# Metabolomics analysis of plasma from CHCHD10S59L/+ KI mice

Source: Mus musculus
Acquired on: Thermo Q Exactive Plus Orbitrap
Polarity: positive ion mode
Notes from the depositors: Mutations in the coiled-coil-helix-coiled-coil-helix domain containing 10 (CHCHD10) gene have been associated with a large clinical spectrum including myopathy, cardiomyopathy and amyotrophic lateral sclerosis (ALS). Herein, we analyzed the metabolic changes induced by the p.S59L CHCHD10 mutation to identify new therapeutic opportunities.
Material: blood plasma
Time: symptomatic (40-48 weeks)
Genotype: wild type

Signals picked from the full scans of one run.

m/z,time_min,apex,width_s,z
61.041,10.65,6.4e5,12,-
594.342,10.65,3.2e5,3,1
114.067,10.65,3.8e5,8,-
112.076,10.68,5.3e5,5,-
102.056,10.68,5.0e5,6,-
130.050,10.69,4.8e5,3,-
60.045,10.71,3.9e5,7,-
590.310,10.72,1.9e6,5,1
138.055,10.72,1.1e6,4,1
166.087,10.72,1.6e6,5,1
179.005,10.72,5.5e5,4,1
566.310,10.73,1.3e6,4,1
72.082,10.75,6.4e5,20,-
198.085,10.76,1.9e6,3,1
574.313,10.76,1.3e6,5,1
214.059,10.76,8.3e5,3,1
590.287,10.76,6.5e5,4,1
510.320,10.76,2.9e5,10,-
113.071,10.76,8.4e5,4,1
70.066,10.76,6.7e5,8,1
114.055,10.76,3.9e5,20,-
100.076,10.76,3.8e5,32,-
143.082,10.77,9.0e5,3,1
534.320,10.77,5.2e5,6,1
436.247,10.77,3.4e5,6,1
619.446,10.77,2.9e5,3,-
187.145,10.78,5.2e5,5,1
267.664,10.78,3.0e5,7,-
102.092,10.79,4.0e5,9,-
230.151,10.83,6.1e5,4,1
86.061,10.84,7.1e5,27,-
61.041,10.84,6.4e5,15,-
694.431,10.85,3.6e5,4,1
178.087,10.90,4.9e5,5,1
568.327,10.90,6.5e5,10,-
132.077,10.91,5.2e5,1,-
204.124,10.91,4.4e5,1,-
185.129,10.93,4.0e5,5,-
614.348,10.95,3.7e5,3,2
114.092,10.96,4.9e5,27,-
112.076,10.97,5.6e5,12,-
482.253,11.00,4.0e5,3,1
239.064,11.01,8.2e5,4,1
567.314,11.01,4.3e5,7,-
114.067,11.01,4.2e5,33,-
255.038,11.02,6.4e5,4,-
229.155,11.02,9.0e5,54,-
262.140,11.02,4.3e5,6,1
564.295,11.03,1.1e6,6,-
149.027,11.03,5.9e5,5,-
594.342,11.03,5.1e5,7,1
309.130,11.03,4.1e5,16,-
563.089,11.03,3.4e5,4,-
104.108,11.03,7.1e5,7,-
171.077,11.04,1.2e6,6,1
608.321,11.04,3.0e5,8,1
562.085,11.04,1.1e6,5,-
102.056,11.04,9.9e5,6,-
143.082,11.04,9.4e5,5,-
604.290,11.05,3.2e5,7,1
199.072,11.05,4.9e5,6,-
145.097,11.05,3.7e5,6,-
498.357,11.06,6.6e5,3,1
614.311,11.06,4.1e5,13,1
565.298,11.06,3.5e5,5,-
61.041,11.07,5.8e5,3,-
141.959,11.07,3.5e5,17,-
112.076,11.07,5.2e5,6,-
113.964,11.08,3.0e5,16,-
300.025,11.08,2.8e5,8,1
182.986,11.08,5.8e5,22,1
708.041,11.08,4.3e5,8,-
144.982,11.08,4.0e5,11,-
344.015,11.09,2.0e6,8,-
293.099,11.09,1.4e6,5,1
566.311,11.09,1.3e6,7,-
691.014,11.09,1.2e6,7,1
61.041,11.09,6.1e5,2,-
159.077,11.09,4.5e5,5,-
598.337,11.09,5.7e5,9,1
381.987,11.09,3.1e5,19,-
324.002,11.09,2.9e5,2,-
367.993,11.10,1.0e6,2,1
348.014,11.10,5.0e5,10,-
223.989,11.10,4.1e5,173,-
72.082,11.10,3.7e5,6,-
474.226,11.11,4.5e5,4,1
680.416,11.13,2.9e5,4,-
61.041,11.13,6.4e5,5,-
568.326,11.16,8.8e5,7,-
112.076,11.16,4.9e5,2,-
464.242,11.17,3.2e5,4,-
384.216,11.18,1.2e6,3,1
652.384,11.18,3.0e5,3,1
590.311,11.19,1.1e6,14,1
148.043,11.23,2.1e6,4,1
112.076,11.25,5.8e5,7,-
72.082,11.26,4.6e5,25,-
303.885,11.30,3.2e5,1,-
112.076,11.31,5.5e5,2,-
